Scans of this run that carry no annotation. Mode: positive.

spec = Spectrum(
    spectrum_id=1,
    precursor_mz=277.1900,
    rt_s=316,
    mzs=[79.0581, 81.0732, 109.0694, 121.1051, 125.0645, 135.1221, 137.0647, 138.0698, 149.1018, 151.0802],
    intensities=[4, 10, 10, 4, 5, 3, 100, 10, 4, 5]
)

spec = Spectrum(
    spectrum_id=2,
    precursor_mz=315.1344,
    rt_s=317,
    mzs=[81.0731, 105.0371, 109.0698, 111.0477, 137.0645, 138.0681, 147.1220, 149.0651, 150.0684, 231.1858],
    intensities=[3, 34, 4, 4, 54, 5, 4, 100, 10, 3]
)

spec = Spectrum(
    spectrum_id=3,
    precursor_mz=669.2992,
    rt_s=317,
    mzs=[227.1513, 337.1183, 353.1113, 353.2071, 369.1783, 489.2274, 549.2493, 609.2726, 610.2788, 669.2990],
    intensities=[16, 23, 21, 11, 10, 13, 22, 56, 22, 100]
)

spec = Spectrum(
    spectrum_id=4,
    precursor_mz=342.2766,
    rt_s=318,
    mzs=[83.0892, 85.0319, 105.0377, 121.1061, 144.1070, 163.0821, 163.1552, 181.1655, 283.1997, 342.2772],
    intensities=[5, 100, 48, 5, 19, 48, 10, 8, 17, 44]
)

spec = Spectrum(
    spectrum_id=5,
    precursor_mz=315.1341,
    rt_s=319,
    mzs=[95.0522, 105.0373, 106.0406, 109.0691, 119.0891, 125.1019, 133.1063, 137.0647, 149.0651, 150.0693],
    intensities=[2, 36, 3, 2, 2, 2, 2, 4, 100, 11]
)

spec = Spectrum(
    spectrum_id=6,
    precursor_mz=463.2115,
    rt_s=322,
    mzs=[123.1225, 125.0987, 145.1055, 147.1218, 149.0672, 233.0878, 347.1254, 348.1242, 461.3013, 463.2105],
    intensities=[2, 2, 2, 2, 2, 3, 19, 4, 6, 100]
)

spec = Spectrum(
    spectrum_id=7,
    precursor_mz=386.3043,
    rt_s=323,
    mzs=[85.0316, 95.0897, 109.1041, 144.1070, 145.0546, 165.1707, 183.1788, 229.1152, 231.1334, 386.3054],
    intensities=[88, 27, 13, 30, 14, 11, 9, 27, 9, 100]
)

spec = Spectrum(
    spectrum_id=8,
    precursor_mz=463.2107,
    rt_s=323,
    mzs=[123.0844, 233.0882, 243.0912, 245.1450, 251.1439, 347.1198, 348.1289, 461.2709, 461.3026, 463.2114],
    intensities=[3, 5, 10, 3, 4, 13, 4, 7, 9, 100]
)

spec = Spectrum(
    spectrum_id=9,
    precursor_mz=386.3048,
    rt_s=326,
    mzs=[81.0735, 83.0891, 85.0319, 95.0890, 109.1053, 123.1212, 144.1080, 165.1703, 183.1811, 386.3047],
    intensities=[11, 8, 5, 39, 41, 13, 13, 22, 29, 100]
)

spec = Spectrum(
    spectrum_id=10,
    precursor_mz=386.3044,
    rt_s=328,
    mzs=[81.0734, 83.0893, 85.0319, 95.0892, 109.1053, 123.1216, 144.1071, 165.1701, 183.1813, 386.3045],
    intensities=[15, 10, 8, 67, 59, 17, 18, 29, 34, 100]
)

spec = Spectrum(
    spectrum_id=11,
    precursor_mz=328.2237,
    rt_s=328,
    mzs=[72.0833, 81.0725, 118.0917, 133.1057, 137.0662, 147.1226, 149.0658, 165.1343, 193.1292, 264.2053],
    intensities=[40, 23, 34, 58, 20, 64, 52, 30, 63, 100]
)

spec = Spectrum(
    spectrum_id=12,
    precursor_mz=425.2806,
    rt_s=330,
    mzs=[70.0676, 72.0846, 116.0757, 117.0759, 133.1070, 147.1239, 153.0001, 180.9963, 193.1286, 282.2177],
    intensities=[21, 29, 100, 8, 12, 17, 7, 12, 22, 13]
)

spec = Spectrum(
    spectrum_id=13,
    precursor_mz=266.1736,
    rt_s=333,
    mzs=[93.0240, 112.0312, 112.9957, 121.0371, 131.0066, 149.0172, 167.0298, 223.0551, 229.1228, 247.1290],
    intensities=[26, 30, 16, 13, 72, 100, 45, 32, 15, 42]
)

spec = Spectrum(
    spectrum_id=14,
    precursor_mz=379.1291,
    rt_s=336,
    mzs=[105.0730, 119.0898, 120.0848, 121.0888, 133.1055, 147.1217, 149.0657, 166.0903, 193.1279, 379.1286],
    intensities=[11, 11, 93, 21, 22, 30, 11, 11, 13, 100]
)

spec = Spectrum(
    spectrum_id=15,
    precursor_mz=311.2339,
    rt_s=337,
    mzs=[81.0737, 93.0734, 105.0384, 109.1063, 131.0056, 149.0177, 149.0652, 223.0566, 247.1356, 265.1439],
    intensities=[21, 13, 48, 11, 11, 12, 100, 18, 12, 13]
)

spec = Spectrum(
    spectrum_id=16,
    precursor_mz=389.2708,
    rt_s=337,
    mzs=[131.0063, 149.0179, 167.0293, 189.1033, 223.0573, 247.1310, 265.1419, 266.1742, 303.1594, 321.1706],
    intensities=[47, 74, 46, 58, 71, 47, 56, 77, 54, 100]
)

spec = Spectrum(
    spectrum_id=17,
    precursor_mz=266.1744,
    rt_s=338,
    mzs=[98.9804, 112.9953, 131.0063, 149.0178, 167.0286, 211.1083, 223.0580, 229.1204, 247.1312, 248.1352],
    intensities=[11, 12, 73, 100, 41, 13, 18, 22, 77, 9]
)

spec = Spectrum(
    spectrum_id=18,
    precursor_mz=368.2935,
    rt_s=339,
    mzs=[81.0726, 85.0321, 86.0351, 95.0892, 109.1056, 123.1217, 133.1065, 144.1072, 189.1719, 368.2937],
    intensities=[5, 100, 5, 7, 6, 5, 7, 22, 11, 62]
)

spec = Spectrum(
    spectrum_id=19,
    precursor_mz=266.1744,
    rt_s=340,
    mzs=[112.0314, 112.9961, 131.0067, 149.0180, 167.0292, 211.1090, 223.0564, 229.1195, 247.1314, 248.1328],
    intensities=[12, 14, 95, 100, 58, 11, 25, 28, 77, 10]
)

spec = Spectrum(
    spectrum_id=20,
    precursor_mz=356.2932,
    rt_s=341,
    mzs=[83.0897, 85.0320, 97.1054, 105.0374, 111.1212, 144.1072, 177.1708, 195.1813, 297.2171, 356.2938],
    intensities=[24, 100, 45, 8, 14, 27, 11, 8, 40, 95]
)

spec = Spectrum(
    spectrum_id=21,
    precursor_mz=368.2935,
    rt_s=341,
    mzs=[81.0738, 85.0320, 86.0369, 95.0893, 109.1046, 133.1071, 144.1077, 147.1214, 189.1703, 368.2937],
    intensities=[5, 100, 5, 5, 5, 8, 23, 6, 9, 52]
)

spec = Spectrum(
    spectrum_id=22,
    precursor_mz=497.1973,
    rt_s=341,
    mzs=[129.0561, 233.0863, 234.0904, 277.0771, 278.0852, 305.1136, 381.1092, 382.1107, 495.3153, 497.1968],
    intensities=[1, 31, 5, 1, 1, 1, 32, 5, 1, 100]
)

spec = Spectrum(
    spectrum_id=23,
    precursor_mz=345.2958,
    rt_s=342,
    mzs=[85.0320, 86.0357, 95.0885, 105.0372, 144.1069, 163.0812, 183.1811, 285.2158, 286.2205, 345.2965],
    intensities=[100, 5, 2, 5, 13, 4, 7, 12, 3, 9]
)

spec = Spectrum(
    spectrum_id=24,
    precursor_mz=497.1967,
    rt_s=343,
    mzs=[129.0569, 233.0871, 261.1201, 277.0796, 278.0820, 375.1556, 381.1072, 382.1139, 495.2759, 497.1965],
    intensities=[7, 18, 3, 17, 5, 2, 17, 3, 2, 100]
)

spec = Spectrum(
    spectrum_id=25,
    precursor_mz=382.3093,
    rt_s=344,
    mzs=[69.0737, 85.0320, 95.0890, 109.1062, 123.1212, 139.1179, 144.1068, 153.1330, 255.1704, 382.3091],
    intensities=[13, 72, 8, 26, 19, 7, 23, 9, 8, 100]
)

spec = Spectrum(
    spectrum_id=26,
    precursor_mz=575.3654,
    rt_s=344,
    mzs=[125.1008, 171.1091, 189.1192, 227.1356, 245.1462, 261.1194, 337.1164, 369.2390, 387.2527, 557.3513],
    intensities=[80, 59, 98, 100, 57, 39, 55, 58, 89, 29]
)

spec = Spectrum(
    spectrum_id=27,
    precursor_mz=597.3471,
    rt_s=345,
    mzs=[211.1035, 227.1356, 337.1194, 369.2122, 387.2552, 409.2353, 410.2365, 437.2338, 595.3657, 597.3474],
    intensities=[4, 4, 4, 3, 4, 19, 3, 9, 24, 100]
)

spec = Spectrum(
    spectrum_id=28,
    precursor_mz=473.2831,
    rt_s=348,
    mzs=[70.0697, 116.0744, 119.0900, 120.0850, 133.1078, 149.0660, 163.0811, 193.1308, 455.2711, 471.3034],
    intensities=[17, 28, 9, 100, 9, 9, 10, 11, 15, 13]
)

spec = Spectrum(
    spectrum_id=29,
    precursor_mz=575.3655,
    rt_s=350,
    mzs=[70.0688, 222.1571, 227.1370, 250.1519, 261.1192, 319.2143, 320.2115, 337.1182, 347.2113, 365.1484],
    intensities=[14, 29, 16, 48, 31, 100, 16, 65, 64, 23]
)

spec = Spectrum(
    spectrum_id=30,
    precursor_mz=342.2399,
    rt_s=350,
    mzs=[85.0323, 86.1001, 91.0574, 105.0379, 132.1071, 133.1075, 147.1221, 163.0824, 165.1362, 193.1299],
    intensities=[24, 58, 9, 100, 23, 20, 26, 90, 9, 11]
)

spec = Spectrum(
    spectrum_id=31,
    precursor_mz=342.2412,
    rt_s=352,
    mzs=[85.0318, 86.1011, 105.0375, 106.0388, 132.1064, 133.1057, 147.1228, 163.0821, 164.0831, 259.1778],
    intensities=[9, 16, 100, 10, 10, 12, 12, 85, 10, 10]
)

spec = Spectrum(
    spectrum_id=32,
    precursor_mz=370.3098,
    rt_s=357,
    mzs=[81.0745, 85.0319, 107.0913, 109.1066, 121.1066, 144.1054, 149.1357, 209.1982, 311.2318, 370.3098],
    intensities=[7, 100, 7, 8, 7, 17, 6, 7, 8, 56]
)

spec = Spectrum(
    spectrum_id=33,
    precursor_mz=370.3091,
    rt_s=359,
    mzs=[85.0320, 105.0386, 107.0902, 109.1051, 121.1062, 144.1072, 191.1850, 209.1989, 311.2287, 370.3093],
    intensities=[100, 5, 8, 5, 5, 18, 7, 10, 9, 39]
)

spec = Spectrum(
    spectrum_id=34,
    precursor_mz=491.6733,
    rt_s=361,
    mzs=[105.0374, 149.0650, 215.0300, 285.0741, 334.1085, 335.1118, 371.0936, 389.1041, 475.1234, 476.1266],
    intensities=[41, 63, 11, 9, 100, 13, 13, 10, 30, 8]
)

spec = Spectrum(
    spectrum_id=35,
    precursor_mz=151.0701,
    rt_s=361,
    mzs=[77.0420, 78.0455, 95.0527, 96.0564, 105.0388, 106.0419, 149.0650],
    intensities=[26, 3, 33, 4, 100, 16, 17]
)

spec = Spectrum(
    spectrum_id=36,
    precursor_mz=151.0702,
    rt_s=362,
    mzs=[77.0421, 78.0455, 95.0527, 96.0560, 105.0390, 106.0420, 149.0651],
    intensities=[27, 3, 34, 4, 100, 15, 17]
)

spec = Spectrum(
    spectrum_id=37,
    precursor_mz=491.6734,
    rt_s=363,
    mzs=[105.0373, 149.0649, 215.0302, 285.0744, 334.1081, 335.1110, 371.0937, 389.1045, 475.1233, 476.1264],
    intensities=[41, 61, 11, 9, 100, 12, 12, 9, 28, 8]
)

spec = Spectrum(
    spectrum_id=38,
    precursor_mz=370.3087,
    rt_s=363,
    mzs=[85.0321, 105.0372, 107.0896, 109.1050, 121.1049, 144.1079, 149.0652, 191.1852, 311.2321, 370.3082],
    intensities=[100, 9, 4, 6, 6, 17, 36, 8, 17, 54]
)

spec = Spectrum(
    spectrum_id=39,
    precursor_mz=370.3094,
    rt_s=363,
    mzs=[85.0318, 86.0359, 93.0739, 105.0375, 107.0901, 144.1070, 149.0656, 209.1978, 311.2319, 370.3089],
    intensities=[100, 9, 5, 11, 7, 21, 50, 5, 15, 45]
)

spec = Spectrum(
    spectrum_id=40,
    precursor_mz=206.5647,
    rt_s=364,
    mzs=[77.0414, 95.0522, 105.0382, 106.0381, 117.0063, 150.9905, 160.9969, 179.0077, 184.0076, 197.0192],
    intensities=[9, 26, 96, 10, 10, 16, 21, 43, 5, 100]
)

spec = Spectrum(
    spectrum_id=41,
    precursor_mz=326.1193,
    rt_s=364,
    mzs=[81.0736, 105.0375, 106.0417, 149.0647, 150.0696, 163.0811, 199.0521, 201.0514, 225.0718, 303.0811],
    intensities=[5, 85, 7, 100, 8, 8, 14, 6, 10, 6]
)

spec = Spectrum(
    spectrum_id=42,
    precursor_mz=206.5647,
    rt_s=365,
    mzs=[77.0418, 95.0533, 105.0385, 150.9887, 160.9986, 169.0029, 179.0093, 189.0520, 197.0195, 198.0291],
    intensities=[13, 33, 100, 26, 21, 8, 45, 6, 86, 7]
)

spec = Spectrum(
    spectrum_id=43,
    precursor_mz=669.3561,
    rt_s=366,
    mzs=[353.0912, 355.2284, 371.2241, 373.2407, 374.2437, 375.2437, 391.2516, 392.2550, 396.2603, 669.3564],
    intensities=[3, 11, 3, 100, 18, 3, 33, 5, 2, 14]
)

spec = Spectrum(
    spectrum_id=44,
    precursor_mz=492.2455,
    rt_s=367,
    mzs=[105.0375, 149.0649, 184.0800, 215.0297, 285.0747, 334.1083, 335.1127, 371.0934, 389.1043, 475.1245],
    intensities=[44, 68, 8, 12, 11, 100, 10, 12, 10, 26]
)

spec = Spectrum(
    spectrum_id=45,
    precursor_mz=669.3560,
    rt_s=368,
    mzs=[337.1155, 353.0930, 355.2289, 369.2063, 371.2219, 373.2397, 374.2431, 391.2511, 392.2517, 669.3571],
    intensities=[4, 5, 12, 4, 11, 100, 18, 36, 7, 20]
)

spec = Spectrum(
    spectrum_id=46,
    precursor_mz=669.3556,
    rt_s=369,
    mzs=[337.1176, 353.0926, 353.2129, 371.2233, 373.2397, 374.2450, 389.2360, 391.2500, 667.3396, 669.3537],
    intensities=[24, 28, 30, 93, 100, 24, 23, 43, 22, 26]
)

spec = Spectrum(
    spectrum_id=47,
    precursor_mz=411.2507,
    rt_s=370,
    mzs=[105.0369, 133.0711, 135.1234, 149.0650, 159.1251, 215.0304, 335.1654, 336.1733, 353.1767, 411.2499],
    intensities=[13, 6, 6, 23, 6, 10, 10, 7, 16, 100]
)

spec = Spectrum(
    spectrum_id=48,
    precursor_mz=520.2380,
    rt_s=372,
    mzs=[99.0481, 105.0374, 149.0656, 150.0689, 184.0781, 193.0939, 334.1170, 337.1417, 403.1522, 517.3364],
    intensities=[3, 11, 100, 11, 4, 6, 2, 5, 1, 2]
)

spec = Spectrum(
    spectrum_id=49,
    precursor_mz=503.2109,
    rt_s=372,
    mzs=[99.0470, 105.0375, 149.0656, 150.0688, 163.0808, 193.0936, 282.0956, 337.1389, 373.2406, 501.3539],
    intensities=[2, 15, 100, 10, 1, 5, 6, 2, 2, 4]
)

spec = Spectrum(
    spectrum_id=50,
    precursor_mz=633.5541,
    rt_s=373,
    mzs=[141.1327, 149.0661, 155.1491, 245.2358, 253.2624, 263.2472, 279.2428, 281.2585, 299.2698, 300.2731],
    intensities=[17, 39, 20, 21, 19, 37, 24, 66, 100, 21]
)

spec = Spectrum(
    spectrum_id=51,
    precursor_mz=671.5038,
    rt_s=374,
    mzs=[337.1175, 338.1211, 355.2291, 371.2252, 373.2405, 374.2445, 391.2513, 392.2558, 669.3557, 671.5042],
    intensities=[7, 5, 20, 10, 100, 22, 36, 8, 12, 16]
)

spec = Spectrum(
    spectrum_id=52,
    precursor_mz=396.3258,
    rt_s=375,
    mzs=[85.0326, 107.0890, 109.1048, 144.1080, 149.0661, 151.1181, 303.2426, 355.2297, 373.2394, 396.3266],
    intensities=[100, 8, 8, 26, 10, 12, 8, 11, 11, 79]
)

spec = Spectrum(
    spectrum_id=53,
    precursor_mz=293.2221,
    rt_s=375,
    mzs=[95.0525, 107.0893, 109.0701, 121.0688, 145.1066, 149.1019, 151.1170, 163.1186, 215.0332, 293.2225],
    intensities=[17, 6, 7, 11, 8, 8, 45, 8, 7, 100]
)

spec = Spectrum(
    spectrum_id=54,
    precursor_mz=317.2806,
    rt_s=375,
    mzs=[95.0531, 95.0888, 105.0375, 106.0407, 109.1062, 123.1219, 149.0653, 150.0688],
    intensities=[1, 1, 38, 4, 1, 1, 100, 10]
)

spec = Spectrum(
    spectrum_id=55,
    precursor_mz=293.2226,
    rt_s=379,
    mzs=[95.0525, 149.1030, 151.1178, 165.1352, 215.0286, 233.1620, 249.1948, 250.1984, 291.2070, 293.2227],
    intensities=[6, 8, 15, 5, 5, 16, 100, 20, 5, 88]
)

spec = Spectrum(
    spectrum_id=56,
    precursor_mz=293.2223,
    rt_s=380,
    mzs=[112.0320, 131.0067, 149.0187, 151.1177, 165.1317, 233.1619, 249.1952, 250.1980, 275.1654, 293.2234],
    intensities=[10, 11, 12, 10, 11, 24, 100, 18, 13, 92]
)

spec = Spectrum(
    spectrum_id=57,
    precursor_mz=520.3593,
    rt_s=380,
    mzs=[104.1116, 105.0381, 125.0041, 149.0667, 163.0828, 184.0802, 185.0831, 261.1172, 275.1652, 520.3594],
    intensities=[33, 10, 11, 13, 19, 100, 8, 12, 9, 32]
)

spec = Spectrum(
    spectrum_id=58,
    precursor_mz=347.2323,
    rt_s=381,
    mzs=[119.0533, 135.1237, 149.0652, 163.0811, 164.0858, 179.1478, 191.1516, 303.2820, 331.2752, 347.2322],
    intensities=[20, 8, 32, 45, 7, 7, 9, 23, 21, 100]
)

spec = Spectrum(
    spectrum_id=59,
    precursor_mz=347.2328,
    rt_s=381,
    mzs=[105.0368, 119.0538, 135.0868, 135.1193, 149.0651, 163.0820, 164.0851, 303.2798, 331.2737, 347.2320],
    intensities=[7, 14, 4, 4, 25, 27, 4, 7, 8, 100]
)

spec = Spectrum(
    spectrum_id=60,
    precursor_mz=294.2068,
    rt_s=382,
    mzs=[93.0243, 112.0330, 121.0387, 131.0063, 149.0173, 167.0289, 223.0562, 257.1525, 275.1642, 276.1691],
    intensities=[19, 49, 14, 71, 77, 47, 46, 28, 100, 14]
)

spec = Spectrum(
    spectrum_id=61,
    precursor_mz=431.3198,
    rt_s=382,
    mzs=[112.0328, 121.0387, 131.0065, 149.0174, 203.1196, 223.0566, 275.1617, 294.2061, 331.1920, 349.2017],
    intensities=[100, 40, 26, 37, 65, 82, 41, 38, 27, 35]
)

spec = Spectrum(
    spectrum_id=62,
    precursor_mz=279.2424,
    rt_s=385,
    mzs=[67.0579, 81.0738, 95.0899, 107.0880, 109.1054, 119.0908, 121.1036, 123.1218, 131.0915, 135.1201],
    intensities=[27, 64, 100, 12, 49, 12, 15, 32, 12, 12]
)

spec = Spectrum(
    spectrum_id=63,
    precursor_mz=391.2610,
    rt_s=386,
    mzs=[105.0750, 129.0602, 133.1059, 145.1096, 215.0311, 275.1670, 389.2465, 391.2606],
    intensities=[3, 2, 3, 3, 2, 3, 2, 100]
)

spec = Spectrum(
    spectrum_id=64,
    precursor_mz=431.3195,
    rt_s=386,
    mzs=[112.0327, 131.0067, 149.0176, 167.0285, 203.1197, 223.0574, 275.1634, 294.2068, 331.1919, 349.2031],
    intensities=[58, 49, 66, 40, 87, 87, 100, 99, 75, 81]
)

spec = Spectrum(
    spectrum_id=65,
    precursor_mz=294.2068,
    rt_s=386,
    mzs=[95.0892, 112.0336, 112.9953, 131.0066, 149.0178, 167.0290, 223.0568, 257.1519, 275.1635, 276.1669],
    intensities=[7, 11, 7, 45, 58, 38, 22, 24, 100, 14]
)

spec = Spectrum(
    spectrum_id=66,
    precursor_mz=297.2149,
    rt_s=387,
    mzs=[95.0901, 112.0337, 131.0066, 149.0184, 167.0292, 223.0577, 257.1532, 275.1625, 276.1664, 293.1732],
    intensities=[18, 17, 65, 100, 38, 26, 22, 91, 62, 34]
)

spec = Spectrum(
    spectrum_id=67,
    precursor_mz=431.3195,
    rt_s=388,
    mzs=[112.0326, 131.0064, 149.0175, 167.0290, 203.1197, 223.0572, 275.1635, 294.2067, 331.1920, 349.2035],
    intensities=[50, 43, 75, 48, 72, 82, 100, 95, 66, 76]
)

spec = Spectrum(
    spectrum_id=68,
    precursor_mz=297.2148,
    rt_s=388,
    mzs=[107.0886, 131.0063, 149.0183, 167.0289, 223.0573, 257.1527, 258.1565, 275.1622, 276.1663, 293.1738],
    intensities=[15, 55, 68, 44, 17, 19, 15, 100, 62, 29]
)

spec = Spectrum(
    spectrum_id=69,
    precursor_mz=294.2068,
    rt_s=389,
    mzs=[93.0249, 112.0326, 131.0069, 149.0180, 167.0294, 223.0580, 239.1402, 257.1513, 275.1633, 276.1666],
    intensities=[7, 14, 52, 62, 37, 18, 8, 23, 100, 10]
)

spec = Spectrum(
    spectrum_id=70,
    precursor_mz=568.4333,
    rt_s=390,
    mzs=[203.1200, 212.1240, 223.0579, 275.1630, 294.2069, 294.7075, 295.2118, 297.2153, 331.1928, 349.2037],
    intensities=[27, 7, 10, 6, 100, 31, 8, 34, 14, 14]
)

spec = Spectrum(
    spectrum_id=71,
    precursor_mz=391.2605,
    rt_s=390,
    mzs=[81.0751, 131.0874, 275.1626, 293.1744, 391.2609],
    intensities=[3, 5, 4, 5, 100]
)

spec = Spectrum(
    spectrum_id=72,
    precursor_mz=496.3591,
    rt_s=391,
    mzs=[86.0997, 104.1112, 105.1140, 125.0045, 184.0803, 185.0836, 258.1208, 313.2856, 478.3480, 496.3587],
    intensities=[4, 23, 1, 6, 100, 5, 3, 5, 4, 17]
)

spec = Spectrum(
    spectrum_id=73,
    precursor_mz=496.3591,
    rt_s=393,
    mzs=[86.1000, 104.1112, 105.1149, 125.0045, 184.0804, 185.0831, 258.1192, 313.2857, 478.3480, 496.3591],
    intensities=[5, 22, 2, 7, 100, 6, 3, 5, 4, 14]
)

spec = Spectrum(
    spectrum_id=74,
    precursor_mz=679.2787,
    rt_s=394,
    mzs=[335.2035, 335.2307, 337.1178, 338.1217, 339.1235, 353.2141, 365.1503, 366.1542, 659.3517, 677.3638],
    intensities=[6, 4, 100, 20, 3, 7, 66, 15, 2, 4]
)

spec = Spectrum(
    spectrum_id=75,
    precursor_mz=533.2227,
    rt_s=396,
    mzs=[105.0378, 163.0817, 164.0862, 215.0309, 362.1422, 363.1458, 399.1275, 503.1575, 504.1605, 521.1680],
    intensities=[100, 82, 11, 14, 78, 10, 11, 100, 34, 11]
)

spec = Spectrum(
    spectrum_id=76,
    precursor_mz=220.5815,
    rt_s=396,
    mzs=[77.0428, 95.0538, 105.0382, 149.0181, 150.9893, 160.9967, 168.9993, 179.0087, 197.0196, 215.0311],
    intensities=[14, 18, 72, 8, 26, 11, 13, 23, 61, 100]
)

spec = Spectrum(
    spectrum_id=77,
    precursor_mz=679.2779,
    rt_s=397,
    mzs=[335.2045, 335.2260, 337.1184, 338.1219, 339.1249, 353.2151, 365.1508, 366.1543, 367.1597, 659.3543],
    intensities=[4, 3, 100, 19, 2, 4, 57, 14, 2, 2]
)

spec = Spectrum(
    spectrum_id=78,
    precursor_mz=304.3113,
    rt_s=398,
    mzs=[91.0575, 92.0625, 105.0348, 212.2460, 213.2488, 214.2529, 304.3121],
    intensities=[100, 3, 4, 98, 15, 3, 91]
)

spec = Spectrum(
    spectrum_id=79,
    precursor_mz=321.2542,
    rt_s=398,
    mzs=[95.0884, 109.0704, 123.0851, 135.0861, 151.1173, 152.1211, 179.1498, 180.1538, 265.1920, 321.2553],
    intensities=[9, 7, 43, 11, 100, 12, 86, 7, 24, 48]
)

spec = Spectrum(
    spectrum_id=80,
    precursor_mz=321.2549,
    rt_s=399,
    mzs=[95.0892, 109.0686, 123.0843, 124.0891, 135.0849, 151.1175, 179.1498, 180.1533, 265.1906, 321.2532],
    intensities=[6, 12, 41, 7, 12, 54, 100, 11, 29, 41]
)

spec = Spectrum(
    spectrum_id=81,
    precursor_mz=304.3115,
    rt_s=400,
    mzs=[91.0578, 92.0598, 105.0389, 131.0922, 133.1043, 145.1075, 212.2454, 213.2504, 263.2114, 304.3133],
    intensities=[100, 8, 6, 6, 7, 12, 96, 17, 6, 72]
)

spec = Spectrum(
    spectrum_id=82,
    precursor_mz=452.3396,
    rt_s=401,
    mzs=[89.0634, 105.0375, 145.1281, 149.0660, 155.0766, 157.0927, 163.1394, 217.1151, 295.0865, 317.2083],
    intensities=[19, 21, 28, 17, 100, 24, 35, 20, 22, 18]
)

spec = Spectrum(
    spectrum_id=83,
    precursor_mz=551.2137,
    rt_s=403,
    mzs=[105.0377, 149.0658, 150.0691, 163.0816, 193.0939, 333.1105, 362.1438, 503.1524, 548.4072],
    intensities=[13, 100, 9, 4, 6, 2, 2, 1, 2]
)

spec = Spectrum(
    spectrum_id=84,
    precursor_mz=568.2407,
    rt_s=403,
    mzs=[105.0383, 149.0655, 150.0697, 163.0823, 193.0938, 227.1844, 340.2721, 381.1101, 451.1527, 565.3247],
    intensities=[13, 100, 13, 3, 10, 5, 3, 3, 3, 2]
)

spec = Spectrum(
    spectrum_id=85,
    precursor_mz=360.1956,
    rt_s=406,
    mzs=[95.0529, 105.0381, 106.0416, 160.9987, 163.0822, 164.0854, 179.0087, 197.0202, 215.0316],
    intensities=[2, 100, 7, 2, 96, 8, 4, 7, 11]
)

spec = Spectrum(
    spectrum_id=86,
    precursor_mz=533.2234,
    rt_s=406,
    mzs=[105.0379, 163.0821, 215.0314, 301.1223, 362.1430, 381.1170, 399.1282, 503.1590, 504.1624, 521.1703],
    intensities=[90, 100, 14, 28, 70, 14, 51, 79, 25, 29]
)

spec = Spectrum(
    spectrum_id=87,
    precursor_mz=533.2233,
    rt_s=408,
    mzs=[105.0379, 163.0821, 215.0311, 301.1220, 362.1431, 381.1176, 399.1278, 503.1584, 504.1622, 521.1694],
    intensities=[77, 100, 14, 33, 83, 13, 55, 89, 26, 30]
)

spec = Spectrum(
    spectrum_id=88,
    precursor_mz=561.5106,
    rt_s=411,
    mzs=[95.0904, 307.2752, 321.2923, 405.3880, 419.4041, 449.3826, 463.3974, 543.4999, 559.4034, 561.5112],
    intensities=[6, 9, 7, 7, 10, 7, 7, 13, 8, 100]
)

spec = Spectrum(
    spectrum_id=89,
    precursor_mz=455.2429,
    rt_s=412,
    mzs=[119.0897, 133.1087, 193.1292, 251.0968, 353.1733, 399.1754, 400.1845, 453.2147, 453.3227, 455.2431],
    intensities=[7, 5, 5, 5, 6, 12, 5, 4, 5, 100]
)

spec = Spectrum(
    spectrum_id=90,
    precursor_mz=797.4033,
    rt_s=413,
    mzs=[133.0908, 365.1508, 366.1557, 455.2440, 456.2476, 457.2497, 793.5093, 794.0104, 794.5114, 795.0108],
    intensities=[4, 45, 11, 100, 26, 5, 29, 51, 29, 9]
)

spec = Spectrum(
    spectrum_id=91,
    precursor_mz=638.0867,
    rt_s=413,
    mzs=[89.0636, 133.0917, 144.0836, 177.1196, 247.2154, 319.2078, 337.2188, 338.2236, 355.2299, 451.2496],
    intensities=[25, 40, 16, 21, 24, 17, 100, 22, 65, 15]
)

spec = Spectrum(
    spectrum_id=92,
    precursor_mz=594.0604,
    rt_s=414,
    mzs=[89.0640, 121.0700, 124.0863, 133.0912, 144.0833, 177.1197, 247.2158, 407.2208, 451.2481, 495.2783],
    intensities=[71, 47, 25, 100, 28, 41, 47, 35, 36, 25]
)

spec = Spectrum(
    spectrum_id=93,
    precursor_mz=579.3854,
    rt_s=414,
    mzs=[89.0637, 121.0698, 133.0916, 144.0831, 177.1194, 247.2161, 291.2443, 407.2198, 451.2471, 495.2770],
    intensities=[60, 41, 100, 32, 46, 50, 25, 30, 37, 28]
)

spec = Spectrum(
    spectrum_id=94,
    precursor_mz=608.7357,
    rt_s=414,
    mzs=[89.0636, 121.0702, 133.0925, 144.0823, 177.1187, 247.2169, 407.2203, 451.2487, 605.4494, 606.4538],
    intensities=[31, 23, 45, 24, 32, 30, 20, 22, 100, 62]
)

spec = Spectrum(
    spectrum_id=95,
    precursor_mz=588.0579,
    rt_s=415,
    mzs=[89.0634, 121.0700, 124.0869, 133.0916, 165.0975, 177.1194, 247.2168, 291.2426, 407.2227, 451.2501],
    intensities=[67, 49, 24, 100, 22, 41, 51, 30, 28, 28]
)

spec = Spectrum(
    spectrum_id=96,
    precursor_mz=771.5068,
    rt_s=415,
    mzs=[89.0644, 133.0918, 166.0984, 177.1203, 247.2166, 291.2452, 768.4887, 769.0001, 769.5029, 771.4983],
    intensities=[10, 18, 5, 10, 10, 8, 8, 8, 6, 100]
)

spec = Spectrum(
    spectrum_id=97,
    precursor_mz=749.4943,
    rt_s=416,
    mzs=[89.0639, 133.0919, 144.0838, 177.1202, 247.2173, 291.2450, 746.4734, 746.9798, 747.4879, 749.4838],
    intensities=[8, 17, 6, 8, 11, 7, 9, 8, 5, 100]
)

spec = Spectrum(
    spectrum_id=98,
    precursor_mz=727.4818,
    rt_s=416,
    mzs=[89.0637, 121.0706, 133.0918, 144.0830, 177.1202, 247.2167, 291.2453, 724.4601, 724.9634, 725.4747],
    intensities=[45, 21, 100, 24, 52, 53, 43, 57, 43, 26]
)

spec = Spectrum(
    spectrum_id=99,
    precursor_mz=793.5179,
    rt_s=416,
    mzs=[89.0640, 133.0918, 144.0836, 177.1197, 247.2167, 291.2453, 790.5038, 791.0118, 791.5220, 793.5120],
    intensities=[7, 14, 6, 7, 9, 8, 8, 10, 7, 100]
)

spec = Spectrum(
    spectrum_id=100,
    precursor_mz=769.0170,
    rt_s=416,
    mzs=[89.0640, 121.0697, 133.0921, 144.0836, 166.0981, 177.1205, 247.2167, 291.2454, 407.2224, 451.2499],
    intensities=[45, 19, 100, 27, 27, 57, 55, 49, 18, 20]
)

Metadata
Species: Homo sapiens
Instrument: maXis
Preparation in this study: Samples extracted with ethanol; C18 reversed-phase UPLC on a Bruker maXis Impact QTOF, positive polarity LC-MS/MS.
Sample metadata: clinical group: healthy late preterm infant; material: feces; method: C18 RP-UPLC maXis Impact positive mode
